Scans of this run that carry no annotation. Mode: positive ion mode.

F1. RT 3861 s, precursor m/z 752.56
strong (>30%): 157.122 175.133 227.200 233.174 641.505
medium (5-30%): 159.138 176.136 225.042 228.204 277.181 285.009 291.216 299.061 309.227 355.070 359.029 367.269 585.444 639.490 640.492 642.509 697.565

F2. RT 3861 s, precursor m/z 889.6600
strong (>30%): 549.249 550.255 609.270 610.274
medium (5-30%): 184.073 225.043 239.095 285.009 299.061 355.070 359.028 360.029 533.254 536.241 537.245 551.258 591.259 592.263 608.264 611.276
weak (<5%): 534.257 565.282

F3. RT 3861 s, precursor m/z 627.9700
strong (>30%): 175.133 227.200 233.175
medium (5-30%): 173.117 176.136 225.043 228.204 234.178 285.009 291.216 299.060 313.274 325.273 326.276 327.288 341.305 353.305 355.071 355.321 367.270 593.551 594.552

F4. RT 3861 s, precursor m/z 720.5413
strong (>30%): 175.133 184.073 233.174 325.285 335.269 353.316 363.300
medium (5-30%): 157.122 225.043 227.200 285.009 299.062 326.288 327.077 336.272 343.055 354.319 355.070 364.303 453.218 579.359 662.386

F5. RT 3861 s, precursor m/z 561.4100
strong (>30%): 157.122 175.133 233.174 413.266
medium (5-30%): 159.138 171.099 171.149 173.078 173.117 176.137 177.088 193.120 227.200 234.178 251.185 291.216 299.061 301.140 309.227 335.305 367.268 559.491

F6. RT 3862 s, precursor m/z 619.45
strong (>30%): 157.122 175.133 233.174
medium (5-30%): 133.086 149.023 158.126 159.138 176.136 225.043 227.201 234.178 291.216 563.375 617.562
weak (<5%): 137.107 173.117 193.143 199.169 251.186 299.060 309.228 367.268

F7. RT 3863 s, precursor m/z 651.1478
strong (>30%): 175.133 278.284 294.279 343.055 469.196 634.613 635.617
medium (5-30%): 157.122 233.175 264.269 266.284 277.252 279.288 280.263 295.259 340.357 344.058 359.028 364.356 470.199 595.336 649.461

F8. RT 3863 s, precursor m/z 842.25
strong (>30%): 225.043 285.009 299.061 355.070 359.028
medium (5-30%): 149.045 167.055 191.143 223.064 226.043 227.022 268.977 281.050 283.028 286.009 287.007 300.062 301.059 356.070 357.067 360.028 361.026

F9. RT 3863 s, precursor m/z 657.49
strong (>30%): 157.122 175.133 233.175
medium (5-30%): 149.023 158.126 159.138 173.117 176.136 225.043 227.200 234.178 239.094 251.185 291.216 299.063 309.227 367.268 447.291 505.332 563.373
weak (<5%): 159.117 621.416

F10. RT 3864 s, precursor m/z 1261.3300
strong (>30%): 299.061 533.254 592.268 593.275
medium (5-30%): 285.009 300.062 344.975 355.069 359.028 360.028 534.257 594.278 871.572 872.576
weak (<5%): 268.977 281.050 286.009 287.007 301.059 356.070 361.026 418.994

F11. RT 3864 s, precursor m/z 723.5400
strong (>30%): 157.122 175.133 233.175 495.265
medium (5-30%): 159.138 176.136 184.074 199.169 223.063 225.043 227.200 239.094 285.009 291.213 299.062 309.227 343.055 355.070 359.027 367.270 496.270 551.327

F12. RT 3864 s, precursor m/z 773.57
strong (>30%): 175.133 233.175 285.009 299.061
medium (5-30%): 167.056 176.136 184.073 223.063 225.043 234.178 239.095 251.184 286.009 291.216 300.062 309.227 309.278 355.070 356.070 359.028 360.027 367.269

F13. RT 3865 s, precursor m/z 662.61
strong (>30%): 439.203 495.266
medium (5-30%): 175.133 243.211 260.237 261.240 276.268 294.279 383.140 440.206 496.269 551.329 552.332
weak (<5%): 145.101 157.122 159.117 227.200 233.175 277.253 278.248 280.264 646.613

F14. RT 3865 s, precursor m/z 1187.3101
strong (>30%): 285.009 299.061 355.069 359.028
medium (5-30%): 268.977 281.050 283.027 286.009 287.006 300.062 301.059 324.986 341.017 342.994 344.975 345.976 356.070 357.068 360.028 361.026 415.036 418.995

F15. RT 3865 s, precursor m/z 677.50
strong (>30%): 157.122 175.133 225.043 233.174 285.009 299.061
medium (5-30%): 145.101 149.023 149.044 159.138 167.056 176.136 223.063 239.094 257.226 274.253 286.009 294.280 300.062 301.060 355.069 359.028

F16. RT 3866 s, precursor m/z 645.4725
strong (>30%): 175.133 347.177 441.292
medium (5-30%): 147.117 149.023 157.122 176.136 189.164 225.043 227.200 233.175 260.236 278.283 285.009 291.114 299.061 329.166 355.070 359.028 385.228 403.240 591.396

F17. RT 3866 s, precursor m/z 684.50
strong (>30%): 149.024 175.133 225.043 233.175 264.268 278.284 282.279 285.009 296.295 299.062 300.289 355.070 359.028
medium (5-30%): 157.122 223.064 283.282 295.261 314.305 360.028 446.384 648.627 666.640

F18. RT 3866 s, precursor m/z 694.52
strong (>30%): 157.122 175.133 233.175
medium (5-30%): 149.023 159.138 176.136 225.043 227.201 251.184 268.100 278.284 291.217 294.279 296.294 299.061 309.228 355.070 367.268 399.118 455.181 525.264 581.323

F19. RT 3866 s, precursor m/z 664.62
strong (>30%): 439.203 495.266 496.269
medium (5-30%): 157.122 175.133 233.175 260.237 263.235 276.268 277.250 278.284 280.263 294.279 343.055 359.028 383.140 440.206 497.271 551.328 646.615 648.629 664.623

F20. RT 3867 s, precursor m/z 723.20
strong (>30%): 157.122 175.133 184.073 223.063 225.043 233.175 343.055 495.266 496.269 551.328
medium (5-30%): 199.169 227.200 247.206 285.010 299.062 359.028 439.205 442.034 469.196 500.022 552.333 574.046

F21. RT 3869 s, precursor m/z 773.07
strong (>30%): 175.133 225.043 233.175 285.009 299.061 355.071 359.028
medium (5-30%): 167.056 176.136 184.074 223.064 239.094 268.978 286.010 291.217 300.062 301.060 356.071 360.030 361.026 367.269 661.386

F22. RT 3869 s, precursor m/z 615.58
strong (>30%): 313.274 341.305 579.535 580.538
medium (5-30%): 137.133 239.237 267.268 314.277 342.308 581.542
weak (<5%): 151.148 165.164 175.133 221.226 227.201 240.240 249.259 257.248 268.272 285.278 315.279 343.311

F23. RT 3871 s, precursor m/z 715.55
strong (>30%): 175.133 187.075 225.091 227.200 251.106
medium (5-30%): 149.133 157.122 159.117 161.132 163.148 183.081 225.043 226.094 227.107 233.175 285.009 299.061 353.316 355.070 359.028 579.537 699.675

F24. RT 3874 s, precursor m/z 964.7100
strong (>30%): 225.043 239.095 285.009 299.061 359.028
medium (5-30%): 221.084 226.043 240.095 259.242 268.977 281.050 286.009 300.062 301.059 341.017 342.995 344.975 345.976 355.070 356.070 360.028 361.026

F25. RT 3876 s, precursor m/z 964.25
strong (>30%): 225.043 239.095 285.009 299.061 359.028
medium (5-30%): 221.084 227.022 240.095 259.242 281.050 286.010 300.062 301.059 342.995 344.976 345.976 355.070 356.071 360.028 361.026 415.036 418.994

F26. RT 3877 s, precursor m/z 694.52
strong (>30%): 157.122 175.133 233.175 278.284 294.279 296.295 314.305 354.373 678.676
medium (5-30%): 149.023 176.137 227.200 277.252 279.267 291.217 295.261 332.315 355.376 356.211 382.404 648.627 660.666

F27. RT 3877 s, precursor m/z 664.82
strong (>30%): 359.028 439.203 495.266 496.269 648.629
medium (5-30%): 157.122 175.133 225.043 227.200 233.174 264.268 277.252 278.284 285.010 294.279 354.373 378.372 383.140 440.207 497.271 551.329 552.331

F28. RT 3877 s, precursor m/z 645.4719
strong (>30%): 157.122 175.133 233.174 260.237 347.177 441.291
medium (5-30%): 147.117 149.023 159.117 176.136 189.164 225.043 227.201 274.253 291.114 299.061 313.273 341.304 368.389 385.229 591.396 643.586

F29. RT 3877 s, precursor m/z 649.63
strong (>30%): 175.133 277.252 294.279 354.372 378.373 649.631
medium (5-30%): 157.122 233.175 276.268 278.255 278.284 280.263 295.285 312.290 355.375 359.027 379.376 392.388 441.292 630.618 631.622 647.457

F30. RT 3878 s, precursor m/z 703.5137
strong (>30%): 175.133 312.326 353.316 657.629 685.660 686.664
medium (5-30%): 149.023 157.122 225.043 227.200 233.175 285.009 297.298 299.062 313.329 325.285 354.319 355.070 640.604 641.607 658.633 687.668

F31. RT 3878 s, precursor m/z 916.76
strong (>30%): 225.043 285.009 299.061 355.070 359.028
medium (5-30%): 149.045 167.055 223.064 226.043 227.022 239.095 268.977 281.050 283.029 286.009 287.007 300.062 301.059 356.070 357.068 360.028 361.026

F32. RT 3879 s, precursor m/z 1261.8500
strong (>30%): 533.254 592.269 593.275 594.277
medium (5-30%): 299.061 359.028 534.257
weak (<5%): 281.051 285.009 300.062 301.059 344.975 355.069 360.028 361.026 459.217 460.223 519.238 535.260 595.280 648.628 871.570

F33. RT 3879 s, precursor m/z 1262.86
strong (>30%): 533.254 592.269 593.275 594.277
medium (5-30%): 299.061 359.028 534.257 595.280
weak (<5%): 285.009 300.062 301.059 344.975 355.070 360.028 361.026 459.217 460.223 461.230 535.260 648.629 871.568 872.575

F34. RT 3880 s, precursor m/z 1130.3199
strong (>30%): 239.095 285.009 299.061 300.062 355.069 359.028 360.028
medium (5-30%): 240.096 268.977 281.051 286.009 287.007 301.059 341.017 344.975 356.070 357.068 361.026 415.036 418.994 419.995 429.088

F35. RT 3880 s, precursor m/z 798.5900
strong (>30%): 167.034
medium (5-30%): 168.037 175.133 223.063 225.043 227.200 233.174 285.009 299.061 300.062 355.070 359.028 796.552
weak (<5%): 167.056 228.204 239.094 279.158 286.008 287.007 356.071 357.066 360.028

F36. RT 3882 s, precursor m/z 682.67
strong (>30%): 278.284 296.294 314.305 368.388 664.660
medium (5-30%): 175.133 266.284 279.267 279.289 285.009 297.298 299.061 315.308 332.316 355.069 359.028 369.392 495.266 496.268 646.650 647.659 665.662

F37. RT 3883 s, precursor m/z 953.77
strong (>30%): 225.043 285.009 299.061 355.070 359.028
medium (5-30%): 149.045 167.055 223.064 226.043 227.022 239.095 268.977 281.051 283.029 286.009 287.007 300.062 301.059 356.070 357.068 360.028 361.026

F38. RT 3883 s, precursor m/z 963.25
strong (>30%): 225.043 239.095 285.009 299.061 359.028
medium (5-30%): 221.084 227.021 268.978 281.051 286.009 300.062 301.059 341.017 342.996 344.976 345.976 355.070 356.070 360.028 361.026 415.036 418.995

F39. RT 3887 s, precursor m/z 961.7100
strong (>30%): 289.216 291.232 299.061
medium (5-30%): 225.043 235.169 239.095 261.221 285.009 290.219 292.235 344.976 345.242 347.258 355.070 359.028
weak (<5%): 221.084 281.051 300.062 329.247 341.018 348.261 360.029

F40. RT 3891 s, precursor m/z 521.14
strong (>30%): 130.159
medium (5-30%): 131.162 299.062
weak (<5%): 149.045 167.055 223.064 225.043 239.095 281.051 300.062 301.059 344.976 345.976 359.029

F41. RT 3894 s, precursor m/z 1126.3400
strong (>30%): 91.058 167.055 225.043 239.095 299.061
medium (5-30%): 149.045 168.056 221.084 226.043 227.022 227.041 240.095 241.092 281.050 283.029 285.009 300.062 301.059 359.028
weak (<5%): 222.085 286.009 355.070

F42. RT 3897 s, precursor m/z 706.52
strong (>30%): 149.045 157.122 167.055 175.133 184.073 225.043 227.201 239.095 285.009 299.062 343.055 355.070 359.028 399.118 469.196 525.259 651.400
medium (5-30%): 223.064 233.174 300.062 526.262 595.338

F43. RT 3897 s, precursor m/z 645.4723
strong (>30%): 175.133 227.201 441.291 627.618 628.622
medium (5-30%): 157.122 173.132 189.163 225.042 233.174 256.262 278.284 299.060 347.177 355.068 385.228 591.394 629.627 643.587
weak (<5%): 135.117 159.137 177.164

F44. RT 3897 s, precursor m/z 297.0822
strong (>30%): 130.159 283.030
medium (5-30%): 131.163 144.175 281.050 284.031
weak (<5%): 57.071 59.050 69.071 71.086 73.048 87.045 88.113 89.060 91.058 116.144 145.178 225.043 265.020 266.998 282.051 285.029

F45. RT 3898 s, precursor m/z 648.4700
strong (>30%): 157.122 175.133 227.200 233.174 264.268 294.279 378.372 441.291 628.621 648.463
medium (5-30%): 147.117 277.252 278.284 295.285 312.289 347.176 354.372 359.030 627.618 629.624 630.621 646.615

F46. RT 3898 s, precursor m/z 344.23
strong (>30%): 89.060 133.086
medium (5-30%): 98.985 177.112
weak (<5%): 87.045 90.063 91.055 116.144 130.159 131.070 134.089 174.992 195.123 239.149 268.978 283.174 285.009 327.201 328.205

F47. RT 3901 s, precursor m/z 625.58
strong (>30%): 341.305 607.566
medium (5-30%): 137.132 267.268 285.278 342.308 608.569
weak (<5%): 149.024 151.148 157.122 165.164 175.133 179.179 193.195 233.174 249.258 268.272 286.281 313.274 343.310 609.573

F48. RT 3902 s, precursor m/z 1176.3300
strong (>30%): 225.043 285.009 299.061 355.070 359.028
medium (5-30%): 167.055 223.063 227.022 239.095 266.999 268.977 283.029 286.009 287.007 300.062 301.059 342.996 344.974 356.070 357.068 360.028 361.026

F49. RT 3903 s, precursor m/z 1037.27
strong (>30%): 225.043 239.095 285.009 299.061 355.070 359.028
medium (5-30%): 221.084 227.022 240.096 268.977 281.050 283.028 286.010 300.062 301.059 341.017 344.976 356.070 360.028 361.026 415.036 418.994

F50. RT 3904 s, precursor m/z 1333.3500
strong (>30%): 285.009 299.061 355.070 359.028
medium (5-30%): 281.051 282.051 283.028 286.010 300.062 301.059 324.986 341.017 344.976 345.976 356.070 357.068 360.029 361.026 400.984 415.036 418.995 429.088

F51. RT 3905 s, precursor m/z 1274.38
strong (>30%): 167.055 225.043 239.095 299.061
medium (5-30%): 91.058 149.045 168.056 221.084 226.043 227.022 227.041 240.096 241.092 283.030 285.009 300.062 301.059 359.028
weak (<5%): 222.085 281.050 286.009 355.070

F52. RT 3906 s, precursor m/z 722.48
strong (>30%): 343.055 469.196 595.338
medium (5-30%): 175.133 184.074 344.059 345.053 375.154 470.199 471.195 596.340 597.340
weak (<5%): 157.122 227.201 233.175 249.013 299.061 355.069 393.164 495.263 551.328 722.487

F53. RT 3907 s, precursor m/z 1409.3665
strong (>30%): 149.045 167.055 225.043 239.095 285.009 299.061 359.028
medium (5-30%): 221.084 226.043 227.022 240.096 268.977 281.050 283.029 286.009 300.062 301.059 344.976 355.070 360.028 361.026 418.995

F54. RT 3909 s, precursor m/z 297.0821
strong (>30%): 130.159 283.030
medium (5-30%): 73.048 91.058 131.163 144.175 225.043 266.998 281.050 284.031 285.029
weak (<5%): 57.071 71.086 83.086 88.113 116.144 265.019 266.020 267.998 282.051

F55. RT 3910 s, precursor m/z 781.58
strong (>30%): 175.133 187.075 225.043 225.091 227.200 233.175 251.106 255.232 299.061
medium (5-30%): 161.132 163.148 173.133 175.148 183.081 189.164 209.096 223.112 227.107 239.095 285.009 355.070 359.028

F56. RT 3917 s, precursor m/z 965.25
strong (>30%): 225.043 239.095 285.009 299.061 300.062 359.028
medium (5-30%): 221.084 226.043 240.095 281.050 286.009 301.059 341.017 344.975 345.976 355.070 356.070 360.028 361.026 599.242 600.247 601.246

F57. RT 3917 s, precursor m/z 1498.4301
strong (>30%): 167.055 225.043 239.095 299.061
medium (5-30%): 149.045 168.056 221.084 226.043 227.022 227.041 240.095 241.092 281.050 283.029 285.008 300.062 301.059 359.028
weak (<5%): 169.052 222.085 286.009 355.069

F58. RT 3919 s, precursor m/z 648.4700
strong (>30%): 157.122 175.133 227.200 233.174
medium (5-30%): 135.117 149.133 153.091 159.137 173.133 176.136 177.164 228.203 255.232 294.279 309.227 312.325 347.177 359.028 441.292 628.603 629.606 646.621

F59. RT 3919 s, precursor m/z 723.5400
strong (>30%): 157.122 175.133 184.073 227.200 233.174 299.061 495.266
medium (5-30%): 159.138 171.138 176.136 199.169 223.064 225.042 239.094 247.205 255.232 343.055 359.028 439.203 469.194 496.268 551.327

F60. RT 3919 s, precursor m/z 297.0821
strong (>30%): 130.159 283.030
medium (5-30%): 73.048 91.058 131.163 144.175 266.998 281.050 284.031 285.029
weak (<5%): 69.071 88.113 92.038 116.144 145.178 225.043 226.043 265.019 267.998 282.051

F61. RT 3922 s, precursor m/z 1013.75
strong (>30%): 157.122 167.055 175.133 223.064 225.043 233.175 239.095 285.009 299.062 300.062 355.069 359.028 360.028 361.026 505.414
medium (5-30%): 149.045 227.021 286.010 287.007 356.070 506.419 757.657

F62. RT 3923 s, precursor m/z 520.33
strong (>30%): 130.159 299.061
medium (5-30%): 131.162 149.045 167.055 225.043 300.062 301.059 344.976
weak (<5%): 133.086 150.045 168.056 221.084 223.063 239.095 281.050 282.050 283.026 345.976 346.974 359.028 360.028

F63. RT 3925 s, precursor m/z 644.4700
strong (>30%): 135.117 173.133 177.164 259.242 357.242 385.237 644.476
medium (5-30%): 149.132 159.117 163.148 174.136 175.133 178.167 185.132 189.164 260.245 265.195 269.226 358.246 361.273 386.240 399.253

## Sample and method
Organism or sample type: Theonella swinhoei
Acquired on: Q Exactive
Strain: yellow chemotype
Material: whole sponge
Study: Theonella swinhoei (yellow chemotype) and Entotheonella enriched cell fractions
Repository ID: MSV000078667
